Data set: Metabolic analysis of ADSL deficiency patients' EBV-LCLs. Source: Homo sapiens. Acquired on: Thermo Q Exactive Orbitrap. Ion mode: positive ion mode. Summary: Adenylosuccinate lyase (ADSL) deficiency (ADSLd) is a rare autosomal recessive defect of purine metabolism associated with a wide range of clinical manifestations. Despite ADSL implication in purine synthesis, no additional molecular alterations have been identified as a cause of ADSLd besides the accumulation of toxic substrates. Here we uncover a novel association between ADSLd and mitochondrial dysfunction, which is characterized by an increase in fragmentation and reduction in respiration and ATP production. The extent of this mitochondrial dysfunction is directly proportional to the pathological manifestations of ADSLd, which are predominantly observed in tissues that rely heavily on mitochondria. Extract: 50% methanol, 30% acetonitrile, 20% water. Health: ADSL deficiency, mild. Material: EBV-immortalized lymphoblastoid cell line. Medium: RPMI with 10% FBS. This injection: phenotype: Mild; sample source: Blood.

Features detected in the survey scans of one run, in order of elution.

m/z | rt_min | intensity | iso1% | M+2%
273.167 | 7.91 | 2.2e5 | - | -
239.089 | 7.91 | 1.4e5 | - | -
237.911 | 7.91 | 9.6e4 | - | -
235.154 | 7.93 | 1.5e5 | - | -
110.060 | 7.93 | 1.3e5 | - | -
232.127 | 7.93 | 1.2e5 | - | -
181.122 | 7.93 | 1.0e5 | - | -
309.204 | 7.93 | 1.0e5 | - | -
142.117 | 7.93 | 1.0e5 | - | -
203.139 | 7.93 | 9.8e4 | - | -
401.248 | 7.93 | 9.8e4 | - | -
87.044 | 7.93 | 9.8e4 | - | -
114.091 | 7.95 | 1.1e6 | - | -
231.143 | 7.95 | 8.8e4 | - | -
335.157 | 7.97 | 1.6e5 | - | -
286.201 | 7.97 | 1.2e5 | - | -
169.133 | 7.97 | 1.1e5 | - | -
74.060 | 7.97 | 8.5e4 | - | -
295.166 | 7.99 | 1.4e5 | - | -
250.009 | 7.99 | 1.3e5 | - | -
149.027 | 8.02 | 2.6e5 | - | -
210.017 | 8.02 | 1.8e5 | - | -
247.079 | 8.06 | 4.4e5 | - | -
439.382 | 8.06 | 1.1e5 | - | -
200.201 | 8.06 | 1.0e5 | - | -
188.035 | 8.08 | 5.0e5 | - | -
102.128 | 8.08 | 4.9e5 | - | -
212.084 | 8.10 | 2.1e5 | - | -
280.165 | 8.10 | 1.5e5 | - | -
320.243 | 8.10 | 1.2e5 | - | -
358.050 | 8.10 | 1.2e5 | - | -
405.200 | 8.12 | 4.5e5 | - | -
270.181 | 8.12 | 1.9e5 | - | -
153.091 | 8.16 | 9.0e4 | - | -
204.123 | 8.18 | 2.1e5 | - | -
167.082 | 8.18 | 1.2e5 | - | -
168.069 | 8.18 | 9.4e4 | - | -
179.128 | 8.18 | 9.1e4 | - | -
141.114 | 8.21 | 1.1e6 | - | -
136.062 | 8.21 | 5.6e5 | - | -
126.055 | 8.21 | 4.0e5 | - | -
140.011 | 8.21 | 2.4e5 | - | -
86.096 | 8.21 | 2.0e5 | - | -
139.050 | 8.21 | 1.7e5 | - | -
120.102 | 8.21 | 1.5e5 | - | -
184.097 | 8.21 | 1.1e5 | - | -
100.039 | 8.21 | 8.7e4 | - | -
247.058 | 8.23 | 5.8e5 | - | -
156.102 | 8.23 | 3.0e5 | - | -
267.159 | 8.23 | 8.6e4 | - | -
201.087 | 8.23 | 8.4e4 | - | -
98.984 | 8.25 | 2.8e5 | - | -
247.129 | 8.25 | 1.6e5 | - | -
269.040 | 8.25 | 1.3e5 | - | -
786.163 | 8.25 | 1.1e5 | - | -
400.244 | 8.27 | 3.3e5 | - | -
197.089 | 8.27 | 3.0e5 | - | -
158.081 | 8.27 | 2.0e5 | - | -
213.123 | 8.27 | 1.4e5 | - | -
337.177 | 8.27 | 9.5e4 | - | -
182.118 | 8.27 | 8.6e4 | - | -
112.076 | 8.29 | 1.0e5 | - | -
125.084 | 8.31 | 1.2e5 | - | -
271.166 | 8.33 | 1.8e5 | - | -
226.068 | 8.33 | 1.5e5 | - | -
291.022 | 8.33 | 9.2e4 | - | -
220.182 | 8.33 | 8.4e4 | - | -
343.234 | 8.35 | 1.9e5 | - | -
114.091 | 8.37 | 1.0e6 | - | -
212.062 | 8.37 | 1.0e5 | - | -
101.068 | 8.37 | 8.6e4 | - | -
180.102 | 8.40 | 1.2e5 | - | -
132.066 | 8.44 | 2.0e5 | - | -
256.059 | 8.46 | 1.6e5 | - | -
177.055 | 8.46 | 1.2e5 | - | -
223.169 | 8.46 | 8.3e4 | - | -
139.050 | 8.48 | 1.5e5 | - | -
273.134 | 8.48 | 9.5e4 | - | -
234.918 | 8.50 | 3.9e5 | - | -
284.134 | 8.50 | 8.8e4 | - | -
251.000 | 8.52 | 4.1e5 | - | -
168.946 | 8.52 | 3.4e5 | - | -
167.082 | 8.52 | 1.9e5 | - | -
172.120 | 8.52 | 1.2e5 | - | -
170.129 | 8.52 | 1.1e5 | - | -
171.121 | 8.52 | 9.9e4 | - | -
228.084 | 8.52 | 9.5e4 | - | -
540.447 | 8.52 | 9.4e4 | - | -
275.135 | 8.52 | 9.3e4 | - | -
252.997 | 8.54 | 2.7e5 | - | -
344.091 | 8.54 | 2.0e5 | - | -
206.114 | 8.58 | 2.4e5 | - | -
218.102 | 8.58 | 1.0e5 | - | -
318.900 | 8.58 | 9.6e4 | - | -
362.023 | 8.58 | 9.0e4 | - | -
262.144 | 8.58 | 8.4e4 | - | -
332.005 | 8.61 | 1.6e5 | - | -
365.207 | 8.61 | 9.4e4 | - | -
159.077 | 8.63 | 2.5e5 | - | -
180.087 | 8.63 | 1.6e5 | - | -
309.204 | 8.63 | 1.2e5 | - | -
296.052 | 8.63 | 1.1e5 | - | -
190.050 | 8.63 | 1.1e5 | - | -
171.105 | 8.63 | 9.1e4 | - | -
113.071 | 8.63 | 8.4e4 | - | -
98.984 | 8.65 | 3.2e5 | - | -
170.118 | 8.65 | 1.6e5 | - | -
198.112 | 8.65 | 1.5e5 | - | -
172.110 | 8.65 | 1.1e5 | - | -
245.063 | 8.65 | 9.6e4 | - | -
259.093 | 8.65 | 9.4e4 | - | -
90.055 | 8.67 | 1.9e5 | - | -
342.202 | 8.67 | 1.1e5 | - | -
240.108 | 8.69 | 2.0e5 | - | -
202.922 | 8.69 | 1.3e5 | - | -
185.056 | 8.69 | 1.2e5 | - | -
212.113 | 8.69 | 9.4e4 | - | -
153.066 | 8.69 | 8.3e4 | - | -
139.050 | 8.71 | 1.7e5 | - | -
305.252 | 8.73 | 3.2e5 | - | -
202.107 | 8.73 | 1.7e5 | - | -
100.039 | 8.73 | 1.0e5 | - | -
227.139 | 8.73 | 9.2e4 | - | -
263.074 | 8.75 | 1.9e5 | - | -
117.066 | 8.75 | 1.6e5 | - | -
149.100 | 8.75 | 1.3e5 | - | -
210.113 | 8.75 | 9.0e4 | - | -
101.074 | 8.78 | 8.4e4 | - | -
212.033 | 8.82 | 1.2e5 | - | -
344.228 | 8.84 | 2.4e5 | - | -
173.117 | 8.84 | 8.7e4 | - | -
200.128 | 8.86 | 1.1e5 | - | -
187.999 | 8.86 | 9.8e4 | - | -
163.054 | 8.86 | 9.3e4 | - | -
212.123 | 8.86 | 8.9e4 | - | -
147.984 | 8.88 | 1.6e5 | - | -
179.107 | 8.88 | 9.3e4 | - | -
520.333 | 8.88 | 9.1e4 | - | -
244.079 | 8.88 | 9.0e4 | - | -
111.067 | 8.90 | 3.5e5 | - | -
476.306 | 8.90 | 1.5e5 | - | -
115.095 | 8.90 | 1.0e5 | - | -
204.022 | 8.90 | 9.8e4 | - | -
179.128 | 8.90 | 9.0e4 | - | -
174.076 | 8.90 | 8.9e4 | - | -
140.071 | 8.90 | 8.7e4 | - | -
275.258 | 8.90 | 8.3e4 | - | -
170.081 | 8.94 | 1.6e5 | - | -
298.097 | 8.94 | 1.4e5 | - | -
430.071 | 8.94 | 1.2e5 | - | -
164.029 | 8.97 | 5.2e5 | - | -
279.159 | 8.97 | 3.1e5 | - | -
139.050 | 8.97 | 1.8e5 | - | -
229.118 | 8.97 | 1.7e5 | - | -
375.117 | 8.97 | 1.7e5 | - | -
186.124 | 8.97 | 1.6e5 | - | -
262.129 | 8.97 | 1.5e5 | - | -
269.994 | 8.97 | 1.4e5 | - | -
385.129 | 8.99 | 7.7e5 | - | -
233.915 | 8.99 | 4.2e5 | - | -
236.113 | 8.99 | 1.0e5 | - | -
305.070 | 8.99 | 9.3e4 | - | -
268.154 | 8.99 | 9.1e4 | - | -
221.138 | 8.99 | 8.7e4 | - | -
115.087 | 8.99 | 8.5e4 | - | -
427.154 | 9.01 | 1.9e5 | - | -
199.108 | 9.01 | 1.2e5 | - | -
216.066 | 9.03 | 9.0e5 | - | -
311.026 | 9.03 | 2.3e5 | - | -
276.196 | 9.03 | 2.2e5 | - | -
142.086 | 9.03 | 1.7e5 | - | -
168.077 | 9.03 | 9.2e4 | - | -
129.066 | 9.05 | 4.0e5 | - | -
98.984 | 9.05 | 3.1e5 | - | -
193.095 | 9.05 | 2.6e5 | - | -
161.092 | 9.05 | 2.5e5 | - | -
186.076 | 9.05 | 2.0e5 | - | -
152.071 | 9.05 | 1.7e5 | - | -
386.132 | 9.05 | 1.3e5 | - | -
596.216 | 9.05 | 1.2e5 | - | -
292.103 | 9.05 | 1.1e5 | - | -
203.103 | 9.05 | 1.0e5 | - | -
212.178 | 9.05 | 9.4e4 | - | -
98.060 | 9.05 | 9.1e4 | - | -
74.060 | 9.07 | 6.2e5 | - | -
275.104 | 9.07 | 4.3e5 | - | -
150.132 | 9.07 | 2.0e5 | - | -
274.092 | 9.07 | 1.7e5 | - | -
447.161 | 9.07 | 1.0e5 | - | -
171.105 | 9.07 | 1.0e5 | - | -
155.082 | 9.07 | 1.0e5 | - | -
169.986 | 9.09 | 1.1e6 | - | -
258.110 | 9.09 | 3.7e5 | - | -
441.997 | 9.09 | 2.0e5 | - | -
233.063 | 9.09 | 1.8e5 | - | -
463.979 | 9.09 | 1.3e5 | - | -
432.068 | 9.09 | 1.3e5 | - | -
528.070 | 9.09 | 1.2e5 | - | -
780.633 | 9.09 | 1.0e5 | - | -
226.107 | 9.09 | 1.0e5 | - | -
402.128 | 9.09 | 9.6e4 | - | -
120.061 | 9.09 | 9.3e4 | - | -
218.110 | 9.09 | 8.3e4 | - | -
211.012 | 9.11 | 2.5e5 | - | -
245.080 | 9.11 | 1.4e5 | - | -
444.151 | 9.11 | 1.1e5 | - | -
252.049 | 9.11 | 9.3e4 | - | -
611.184 | 9.11 | 8.4e4 | - | -
103.955 | 9.13 | 2.2e5 | - | -
245.150 | 9.13 | 1.5e5 | - | -
380.112 | 9.13 | 1.2e5 | - | -
420.015 | 9.16 | 3.4e5 | - | -
295.000 | 9.16 | 3.2e5 | - | -
126.016 | 9.16 | 2.9e5 | - | -
310.113 | 9.16 | 1.9e5 | - | -
126.035 | 9.16 | 1.2e5 | - | -
205.118 | 9.16 | 1.2e5 | - | -
670.044 | 9.16 | 1.0e5 | - | -
360.213 | 9.16 | 9.3e4 | - | -
191.128 | 9.16 | 8.3e4 | - | -
359.092 | 9.18 | 2.9e5 | - | -
506.088 | 9.18 | 1.6e5 | - | -
111.044 | 9.18 | 1.4e5 | - | -
94.065 | 9.18 | 1.3e5 | - | -
237.170 | 9.18 | 1.2e5 | - | -
225.123 | 9.18 | 1.1e5 | - | -
140.070 | 9.18 | 1.0e5 | - | -
315.158 | 9.20 | 9.6e5 | 13 | -
214.099 | 9.20 | 5.1e5 | 21 | -
126.036 | 9.20 | 2.5e5 | - | -
126.006 | 9.20 | 2.1e5 | - | -
187.108 | 9.20 | 1.7e5 | - | -
244.118 | 9.20 | 1.6e5 | - | -
89.071 | 9.20 | 1.3e5 | - | -
126.013 | 9.20 | 1.1e5 | - | -
484.106 | 9.22 | 5.7e5 | - | -
127.021 | 9.22 | 5.0e5 | - | -
194.118 | 9.22 | 3.6e5 | - | -
570.179 | 9.22 | 2.8e5 | - | -
145.097 | 9.22 | 2.7e5 | - | -
152.047 | 9.22 | 2.5e5 | - | -
346.032 | 9.22 | 2.2e5 | - | -
126.026 | 9.22 | 2.1e5 | - | -
501.066 | 9.22 | 2.1e5 | - | -
273.018 | 9.22 | 2.1e5 | - | -
464.635 | 9.22 | 1.3e5 | - | -
372.186 | 9.22 | 1.2e5 | - | -
401.195 | 9.22 | 1.1e5 | - | -
169.097 | 9.22 | 1.0e5 | - | -
196.097 | 9.22 | 1.0e5 | - | -
659.052 | 9.22 | 9.7e4 | - | -
328.160 | 9.22 | 9.5e4 | - | -
398.033 | 9.24 | 6.4e5 | - | -
108.011 | 9.24 | 5.1e5 | - | -
212.087 | 9.24 | 4.5e5 | - | -
523.048 | 9.24 | 4.1e5 | 15 | -
773.076 | 9.24 | 3.4e5 | - | -
98.984 | 9.24 | 2.8e5 | - | -
212.128 | 9.24 | 2.3e5 | - | -
545.030 | 9.24 | 2.1e5 | - | -
198.124 | 9.24 | 2.0e5 | - | -
188.092 | 9.24 | 1.8e5 | - | -
421.599 | 9.24 | 1.4e5 | - | -
358.164 | 9.24 | 1.3e5 | - | -
626.080 | 9.24 | 1.2e5 | - | -
609.121 | 9.24 | 1.2e5 | - | -
163.054 | 9.24 | 1.1e5 | - | -
775.073 | 9.24 | 1.1e5 | - | -
405.189 | 9.24 | 1.0e5 | - | -
212.115 | 9.24 | 1.0e5 | - | -
527.143 | 9.24 | 1.0e5 | - | -
178.107 | 9.24 | 9.4e4 | - | -
589.651 | 9.24 | 9.3e4 | - | -
212.106 | 9.26 | 5.0e5 | - | -
189.030 | 9.26 | 4.2e5 | - | -
213.094 | 9.26 | 3.9e5 | - | -
376.051 | 9.26 | 3.6e5 | - | -
423.183 | 9.26 | 2.4e5 | - | -
382.200 | 9.26 | 2.0e5 | - | -
795.058 | 9.26 | 2.0e5 | - | -
150.000 | 9.26 | 1.8e5 | - | -
212.109 | 9.26 | 1.7e5 | - | -
288.225 | 9.26 | 1.3e5 | - | -
180.159 | 9.26 | 1.2e5 | - | -
231.134 | 9.26 | 1.2e5 | - | -
400.029 | 9.26 | 1.1e5 | - | -
130.050 | 9.26 | 1.0e5 | - | -
206.102 | 9.26 | 9.2e4 | - | -
734.135 | 9.26 | 8.5e4 | - | -
212.104 | 9.28 | 4.0e5 | - | -
127.019 | 9.28 | 2.1e5 | - | -
246.022 | 9.28 | 1.5e5 | - | -
212.179 | 9.28 | 1.3e5 | - | -
154.086 | 9.28 | 1.2e5 | - | -
212.085 | 9.30 | 4.7e5 | - | -
212.063 | 9.30 | 2.6e5 | - | -
648.062 | 9.30 | 2.1e5 | - | -
212.124 | 9.30 | 1.8e5 | - | -
196.064 | 9.30 | 1.5e5 | - | -
183.102 | 9.30 | 1.2e5 | - | -
246.133 | 9.30 | 1.2e5 | - | -
585.555 | 9.30 | 9.5e4 | - | -
817.039 | 9.30 | 9.3e4 | - | -
184.073 | 9.32 | 1.3e5 | - | -
146.092 | 9.32 | 1.1e5 | - | -
567.012 | 9.35 | 1.2e5 | - | -
463.978 | 9.35 | 1.1e5 | - | -
212.013 | 9.35 | 1.0e5 | - | -
182.081 | 9.35 | 8.9e4 | - | -
195.088 | 9.37 | 3.9e5 | - | -
212.067 | 9.37 | 1.2e5 | - | -
188.128 | 9.37 | 9.6e4 | - | -
176.092 | 9.39 | 4.2e5 | - | -
316.982 | 9.39 | 3.6e5 | - | -
215.094 | 9.39 | 2.7e5 | - | -
193.095 | 9.39 | 2.4e5 | - | -
391.284 | 9.39 | 1.9e5 | - | -
190.127 | 9.39 | 1.9e5 | - | -
256.175 | 9.39 | 1.3e5 | - | -
306.181 | 9.39 | 1.2e5 | - | -
140.071 | 9.39 | 1.0e5 | - | -
528.070 | 9.39 | 9.7e4 | - | -
426.059 | 9.39 | 9.4e4 | - | -
153.091 | 9.39 | 8.5e4 | - | -
381.074 | 9.41 | 3.0e5 | - | -
132.023 | 9.41 | 2.2e5 | - | -
171.109 | 9.41 | 2.0e5 | - | -
145.134 | 9.41 | 1.5e5 | - | -
103.087 | 9.41 | 1.5e5 | - | -
212.115 | 9.41 | 1.1e5 | - | -
210.113 | 9.41 | 9.6e4 | - | -
132.057 | 9.43 | 4.1e5 | - | -
127.050 | 9.43 | 2.7e5 | - | -
191.103 | 9.43 | 2.3e5 | - | -
209.978 | 9.43 | 2.0e5 | - | -
275.950 | 9.43 | 1.5e5 | - | -
212.077 | 9.43 | 1.5e5 | - | -
240.171 | 9.43 | 1.2e5 | - | -
126.091 | 9.43 | 1.0e5 | - | -
439.382 | 9.43 | 9.9e4 | - | -
283.175 | 9.43 | 9.0e4 | - | -
458.065 | 9.43 | 8.8e4 | - | -
200.128 | 9.43 | 8.5e4 | - | -
87.092 | 9.43 | 8.4e4 | - | -
132.059 | 9.45 | 3.4e5 | - | -
323.026 | 9.45 | 1.8e5 | - | -
335.095 | 9.45 | 8.5e4 | - | -
194.102 | 9.47 | 5.7e5 | - | -
196.080 | 9.47 | 2.2e5 | - | -
154.047 | 9.47 | 1.3e5 | - | -
335.158 | 9.47 | 1.1e5 | - | -
168.946 | 9.47 | 1.1e5 | - | -
234.918 | 9.47 | 8.8e4 | - | -
133.063 | 9.49 | 5.4e5 | - | -
216.022 | 9.49 | 3.1e5 | - | -
212.063 | 9.49 | 2.1e5 | - | -
325.143 | 9.49 | 1.8e5 | - | -
212.081 | 9.49 | 1.8e5 | - | -
387.117 | 9.49 | 1.2e5 | - | -
107.070 | 9.49 | 1.2e5 | - | -
465.208 | 9.49 | 1.2e5 | - | -
173.092 | 9.51 | 3.9e5 | - | -
146.081 | 9.51 | 2.4e5 | - | -
432.280 | 9.51 | 2.1e5 | - | -
332.075 | 9.51 | 1.8e5 | - | -
380.337 | 9.51 | 1.6e5 | - | -
244.079 | 9.51 | 1.4e5 | - | -
252.077 | 9.51 | 1.2e5 | - | -
281.993 | 9.51 | 1.1e5 | - | -
349.118 | 9.54 | 4.1e5 | - | -
236.150 | 9.54 | 3.9e5 | - | -
98.984 | 9.54 | 3.8e5 | - | -
176.029 | 9.54 | 3.0e5 | - | -
197.117 | 9.54 | 1.6e5 | - | -
101.073 | 9.56 | 2.3e5 | - | -
427.154 | 9.56 | 1.7e5 | - | -
230.096 | 9.58 | 4.7e5 | - | -
263.074 | 9.58 | 1.9e5 | - | -
131.082 | 9.60 | 4.3e5 | - | -
145.986 | 9.60 | 3.2e5 | - | -
304.300 | 9.60 | 2.3e5 | - | -
102.068 | 9.60 | 1.3e5 | - | -
132.051 | 9.62 | 7.5e5 | - | -
132.105 | 9.62 | 5.6e5 | - | -
365.146 | 9.62 | 4.2e5 | - | -
72.055 | 9.62 | 3.2e5 | - | -
196.073 | 9.62 | 2.4e5 | - | -
138.066 | 9.64 | 3.7e5 | - | -
285.128 | 9.64 | 2.9e5 | - | -
344.168 | 9.64 | 2.6e5 | - | -
170.033 | 9.64 | 2.5e5 | - | -
87.079 | 9.66 | 4.2e5 | - | -
496.216 | 9.66 | 4.2e5 | - | -
115.050 | 9.66 | 3.9e5 | - | -
290.135 | 9.66 | 3.8e5 | - | -
131.709 | 9.66 | 2.9e5 | - | -
174.011 | 9.66 | 1.3e5 | - | -
249.156 | 9.68 | 5.1e5 | - | -
325.154 | 9.68 | 4.6e5 | - | -
91.979 | 9.68 | 1.3e5 | - | -
